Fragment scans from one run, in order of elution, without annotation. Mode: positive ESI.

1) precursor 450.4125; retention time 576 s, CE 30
mz = [66.964, 88.113, 95.942, 198.430]
ab = [92, 100, 99, 98]

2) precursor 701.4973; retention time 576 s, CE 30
mz = [361.085, 365.740, 541.101, 559.473, 560.480]
ab = [30, 31, 39, 49, 100]

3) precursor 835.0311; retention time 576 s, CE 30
mz = [184.073, 185.076, 186.078, 313.169, 427.484, 504.346, 524.316, 525.311]
ab = [100, 22, 7, 6, 5, 9, 14, 5]

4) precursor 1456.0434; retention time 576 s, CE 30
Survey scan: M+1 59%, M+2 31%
mz = [184.073, 185.076, 273.231, 284.186, 1195.761]
ab = [100, 15, 7, 7, 8]

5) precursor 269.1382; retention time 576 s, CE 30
mz = [89.044, 135.932, 165.091, 248.113]
ab = [90, 92, 100, 76]

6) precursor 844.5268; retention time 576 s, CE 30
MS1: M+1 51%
mz = [154.082, 162.956, 184.074, 197.807, 723.140, 770.790, 786.462]
ab = [37, 85, 100, 31, 39, 43, 49]

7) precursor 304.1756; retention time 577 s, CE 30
mz = [127.890, 130.904, 160.938, 203.219]
ab = [90, 90, 88, 100]

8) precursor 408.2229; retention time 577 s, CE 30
mz = [52.483, 74.037, 103.469, 192.746, 216.526, 359.894]
ab = [81, 79, 89, 100, 93, 91]

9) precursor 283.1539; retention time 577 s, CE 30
mz = [61.808, 90.411, 103.021, 113.614, 212.820, 228.109]
ab = [100, 86, 94, 76, 84, 94]

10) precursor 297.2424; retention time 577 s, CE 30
mz = [55.786, 55.816, 57.258, 58.898, 85.785, 126.370, 128.706, 144.154, 200.265, 278.454]
ab = [78, 80, 72, 75, 93, 71, 85, 72, 100, 84]

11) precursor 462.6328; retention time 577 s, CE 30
mz = [58.477, 150.281, 459.575]
ab = [100, 82, 98]

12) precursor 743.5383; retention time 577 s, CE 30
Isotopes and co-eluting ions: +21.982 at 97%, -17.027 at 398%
mz = [184.073]
ab = [100]

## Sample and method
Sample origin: Caenorhabditis elegans
Acquired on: Thermo Orbitrap ID-X Tribrid
Genotype: wild type
Time: day 1 adult
Medium: NGM plates with OP50, 51 mM NaCl
Material: whole worms (day 1 adults)
Method: positive mode lipidomics, C18
This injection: sample source: C.Elegans tissue
Study: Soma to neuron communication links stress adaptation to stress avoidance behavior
